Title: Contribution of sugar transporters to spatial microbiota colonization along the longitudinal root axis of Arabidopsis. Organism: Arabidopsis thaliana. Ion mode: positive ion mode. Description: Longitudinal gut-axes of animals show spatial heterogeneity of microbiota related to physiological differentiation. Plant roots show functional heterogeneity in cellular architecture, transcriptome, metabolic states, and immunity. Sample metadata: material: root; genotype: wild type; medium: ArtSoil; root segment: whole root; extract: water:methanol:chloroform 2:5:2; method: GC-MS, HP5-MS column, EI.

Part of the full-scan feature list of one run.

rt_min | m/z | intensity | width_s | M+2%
14.71 | 204.098 | 5.9e4 | 2 | -
14.72 | 217.101 | 7.5e4 | 2 | -
14.72 | 110.020 | 3.7e4 | 2 | -
14.78 | 73.046 | 2.0e5 | 2 | -
14.78 | 319.154 | 1.6e5 | 2 | 13
14.78 | 205.105 | 6.9e4 | 2 | 9
14.78 | 217.104 | 4.5e4 | 2 | -
14.78 | 157.066 | 3.7e4 | 2 | 7
14.89 | 204.098 | 8.4e4 | 2 | -
14.89 | 319.155 | 7.3e5 | 2 | 14
14.89 | 73.046 | 6.1e5 | 2 | -
14.89 | 147.065 | 4.4e5 | 2 | -
14.89 | 217.106 | 3.9e5 | 2 | 8
14.89 | 205.105 | 2.7e5 | 2 | 7
14.89 | 157.067 | 1.5e5 | 2 | 6
14.89 | 129.071 | 9.6e4 | 2 | -
14.89 | 117.035 | 8.1e4 | 2 | 6
14.89 | 307.154 | 8.0e4 | 2 | 14
14.89 | 103.056 | 6.7e4 | 2 | 4
14.89 | 149.053 | 6.0e4 | 2 | -
14.89 | 189.074 | 5.7e4 | 2 | -
14.89 | 191.089 | 5.3e4 | 2 | 9
14.89 | 229.105 | 5.0e4 | 2 | -
14.89 | 331.154 | 4.2e4 | 2 | 16
14.89 | 305.139 | 3.5e4 | 2 | -
14.89 | 345.169 | 3.4e4 | 2 | 16
14.95 | 374.125 | 4.7e4 | 2 | 15
14.97 | 332.127 | 1.0e5 | 1 | 17
14.98 | 117.035 | 3.6e4 | 2 | 9
14.98 | 73.046 | 5.1e5 | 2 | -
14.98 | 147.064 | 3.0e5 | 2 | -
14.98 | 217.104 | 1.9e5 | 2 | -
14.98 | 191.089 | 1.2e5 | 1 | 9
14.98 | 204.097 | 9.3e4 | 2 | -
14.98 | 218.110 | 8.5e4 | 2 | -
14.98 | 129.070 | 7.2e4 | 2 | -
14.98 | 103.056 | 6.6e4 | 2 | 5
14.98 | 451.213 | 5.0e4 | 1 | 21
14.98 | 149.051 | 4.7e4 | 2 | -
14.98 | 291.122 | 4.5e4 | 1 | 14
14.98 | 435.182 | 4.3e4 | 1 | 21
14.98 | 243.116 | 4.2e4 | 1 | -
14.98 | 319.150 | 3.3e4 | 2 | 16
15.01 | 281.048 | 1.9e5 | 2 | 16
15.01 | 503.101 | 1.0e5 | 2 | 34
15.01 | 429.083 | 8.8e4 | 2 | 30
15.01 | 221.082 | 7.5e4 | 2 | 13
15.01 | 341.014 | 7.3e4 | 2 | 22
15.01 | 355.065 | 7.0e4 | 2 | 23
15.01 | 415.031 | 4.0e4 | 2 | 30
15.01 | 207.031 | 3.4e4 | 2 | -
15.21 | 217.104 | 4.3e4 | 2 | -
15.22 | 204.097 | 1.7e5 | 2 | 8
15.22 | 73.046 | 1.3e5 | 2 | -
15.22 | 191.089 | 1.1e5 | 2 | 9
15.31 | 293.190 | 5.2e4 | 2 | 6
15.39 | 204.097 | 3.7e4 | 2 | -
15.43 | 73.046 | 2.5e5 | 2 | -
15.43 | 292.131 | 1.7e5 | 2 | 13
15.43 | 147.064 | 1.6e5 | 2 | -
15.43 | 217.104 | 9.6e4 | 2 | 10
15.43 | 319.154 | 9.1e4 | 2 | 16
15.43 | 305.138 | 6.0e4 | 2 | 24
15.43 | 333.134 | 5.5e4 | 2 | 16
15.43 | 205.105 | 4.6e4 | 2 | 9
15.51 | 117.036 | 6.8e5 | 2 | 4
15.51 | 313.253 | 4.4e5 | 2 | 6
15.51 | 75.026 | 3.4e5 | 2 | -
15.51 | 129.035 | 2.7e5 | 2 | -
15.51 | 131.049 | 5.9e4 | 2 | -
15.51 | 145.066 | 5.9e4 | 2 | -
15.51 | 328.275 | 4.1e4 | 2 | 6
15.51 | 331.262 | 4.0e4 | 2 | 7
15.51 | 132.057 | 3.9e4 | 2 | -
15.51 | 73.046 | 3.8e5 | 2 | -
15.52 | 361.164 | 9.7e4 | 2 | 15
15.52 | 217.104 | 5.8e4 | 2 | 10
15.83 | 259.116 | 9.3e4 | 4 | -
15.83 | 189.085 | 4.5e4 | 2 | -
15.87 | 258.116 | 4.0e5 | 2 | -
15.87 | 73.046 | 2.6e5 | 2 | -
15.87 | 159.066 | 1.5e5 | 2 | -
15.87 | 243.093 | 1.2e5 | 2 | 6
15.87 | 129.056 | 4.5e4 | 2 | -
15.87 | 227.063 | 3.6e4 | 2 | -
15.92 | 218.104 | 4.3e4 | 2 | -
15.98 | 217.105 | 1.4e5 | 4 | -
15.99 | 361.165 | 1.3e5 | 2 | 16
15.99 | 204.098 | 4.5e4 | 2 | -
16.12 | 318.148 | 3.3e5 | 2 | -
16.12 | 319.151 | 1.4e5 | 2 | -
16.12 | 265.109 | 1.1e5 | 2 | 13
16.12 | 204.098 | 8.0e4 | 2 | -
16.12 | 320.148 | 5.7e4 | 2 | -
16.12 | 133.046 | 4.5e4 | 2 | -
16.12 | 434.201 | 3.4e4 | 2 | 11
16.12 | 305.140 | 5.7e5 | 2 | 14
16.12 | 217.106 | 4.7e5 | 2 | 8
16.12 | 73.046 | 4.5e5 | 2 | -
16.12 | 147.065 | 3.1e5 | 2 | -
16.12 | 191.091 | 2.6e5 | 2 | 7
16.12 | 432.197 | 9.1e4 | 2 | -
16.12 | 433.201 | 7.1e4 | 2 | -
16.12 | 149.053 | 4.2e4 | 2 | -
16.12 | 129.069 | 4.1e4 | 2 | -
16.12 | 367.158 | 4.1e4 | 2 | 20
16.12 | 507.222 | 3.4e4 | 2 | 27
16.12 | 103.056 | 3.2e4 | 2 | -
16.14 | 221.083 | 8.8e4 | 3 | 12
16.14 | 355.067 | 2.6e5 | 2 | 22
16.14 | 281.049 | 1.1e5 | 2 | 15
16.14 | 429.085 | 4.0e4 | 2 | 29
16.14 | 232.113 | 3.8e4 | 2 | 5
16.14 | 341.015 | 3.6e4 | 2 | 23
16.29 | 361.164 | 6.7e4 | 2 | 16
16.29 | 73.046 | 1.0e5 | 3 | -
16.31 | 319.154 | 4.7e4 | 2 | 14
16.74 | 337.252 | 3.6e4 | 1 | -
16.74 | 67.053 | 4.0e4 | 2 | -
16.74 | 81.069 | 3.9e4 | 2 | -
16.79 | 79.048 | 4.7e4 | 5 | -
16.84 | 333.135 | 4.1e4 | 2 | 14
16.93 | 117.035 | 3.1e5 | 2 | 4
16.93 | 341.284 | 1.9e5 | 2 | 7
16.93 | 75.025 | 1.7e5 | 2 | -
16.93 | 129.035 | 1.2e5 | 2 | -
16.93 | 145.066 | 3.2e4 | 2 | -
16.97 | 73.046 | 1.4e5 | 2 | -
16.97 | 299.069 | 9.1e4 | 2 | 14
16.97 | 342.147 | 7.8e4 | 2 | -
16.97 | 210.999 | 5.9e4 | 2 | 9
16.97 | 227.030 | 5.5e4 | 2 | -
16.97 | 315.100 | 5.3e4 | 2 | -
16.97 | 587.188 | 3.6e4 | 2 | 28
16.97 | 343.150 | 3.3e4 | 2 | -
17.07 | 73.046 | 7.6e4 | 3 | -
17.07 | 333.133 | 4.4e4 | 2 | 16
17.16 | 253.098 | 3.6e4 | 2 | 6
17.17 | 429.086 | 2.0e5 | 2 | 29
17.17 | 355.067 | 1.6e5 | 2 | 22
17.17 | 73.046 | 1.4e5 | 2 | -
17.17 | 221.083 | 8.9e4 | 2 | 12
17.17 | 281.049 | 8.5e4 | 2 | 17
17.17 | 341.016 | 5.1e4 | 2 | 22
17.17 | 207.032 | 3.6e4 | 2 | 15
17.70 | 315.100 | 3.6e4 | 2 | 12
17.79 | 387.139 | 1.4e5 | 2 | 19
17.79 | 73.046 | 1.3e5 | 2 | -
17.79 | 315.099 | 3.7e4 | 2 | 13
17.80 | 299.069 | 9.2e4 | 2 | 13
18.12 | 429.086 | 1.6e5 | 2 | 28
18.12 | 281.049 | 1.5e5 | 2 | 16
18.12 | 355.067 | 1.4e5 | 2 | 22
18.12 | 221.083 | 1.1e5 | 2 | 12
18.12 | 503.104 | 8.9e4 | 2 | 36
18.12 | 341.016 | 5.7e4 | 2 | 21
18.12 | 207.032 | 4.4e4 | 2 | 14
18.12 | 73.046 | 1.9e5 | 2 | -
18.12 | 147.065 | 1.4e5 | 2 | -
18.12 | 217.105 | 3.2e4 | 2 | 12
18.43 | 299.069 | 4.1e4 | 2 | 13
18.43 | 387.139 | 3.3e4 | 2 | -
18.43 | 318.147 | 5.7e4 | 2 | 15
18.43 | 315.100 | 5.0e4 | 2 | 14
18.89 | 204.097 | 3.2e4 | 2 | 10
18.92 | 383.366 | 3.6e4 | 2 | 9
18.99 | 217.104 | 4.9e4 | 2 | 10
18.99 | 361.164 | 4.3e4 | 2 | 17
19.01 | 355.067 | 2.4e5 | 2 | 23
19.01 | 73.046 | 1.7e5 | 3 | -
19.01 | 281.049 | 1.6e5 | 2 | 17
19.01 | 147.064 | 1.3e5 | 3 | -
19.01 | 221.083 | 1.3e5 | 2 | 12
19.01 | 503.104 | 6.7e4 | 2 | 35
19.01 | 341.016 | 5.6e4 | 2 | 24
19.01 | 207.031 | 5.2e4 | 2 | -
19.01 | 295.100 | 3.2e4 | 2 | 18
19.01 | 429.085 | 1.2e5 | 2 | 30
19.84 | 361.176 | 8.3e6 | 1 | -
19.84 | 364.329 | 1.2e5 | 1 | -
19.84 | 365.327 | 4.5e4 | 1 | -
19.84 | 362.170 | 5.5e6 | 2 | -
19.84 | 73.047 | 5.3e6 | 2 | -
19.84 | 217.107 | 4.2e6 | 2 | 10
19.84 | 437.201 | 3.9e6 | 2 | 24
19.84 | 363.166 | 3.1e6 | 2 | 8
19.84 | 169.068 | 2.6e6 | 2 | 6
19.84 | 147.065 | 2.1e6 | 2 | -
19.84 | 271.117 | 2.1e6 | 2 | 11
19.84 | 243.122 | 1.4e6 | 2 | -
19.84 | 451.215 | 9.5e5 | 2 | 21
19.84 | 319.156 | 9.4e5 | 2 | 15
19.84 | 129.071 | 7.6e5 | 2 | -
19.84 | 191.091 | 7.4e5 | 2 | 8
19.84 | 331.155 | 5.7e5 | 2 | 20
19.84 | 103.056 | 5.5e5 | 2 | 4
19.84 | 129.036 | 5.1e5 | 2 | 20
19.84 | 257.101 | 4.3e5 | 2 | -
19.84 | 230.113 | 4.2e5 | 2 | -
19.84 | 149.052 | 3.6e5 | 2 | -
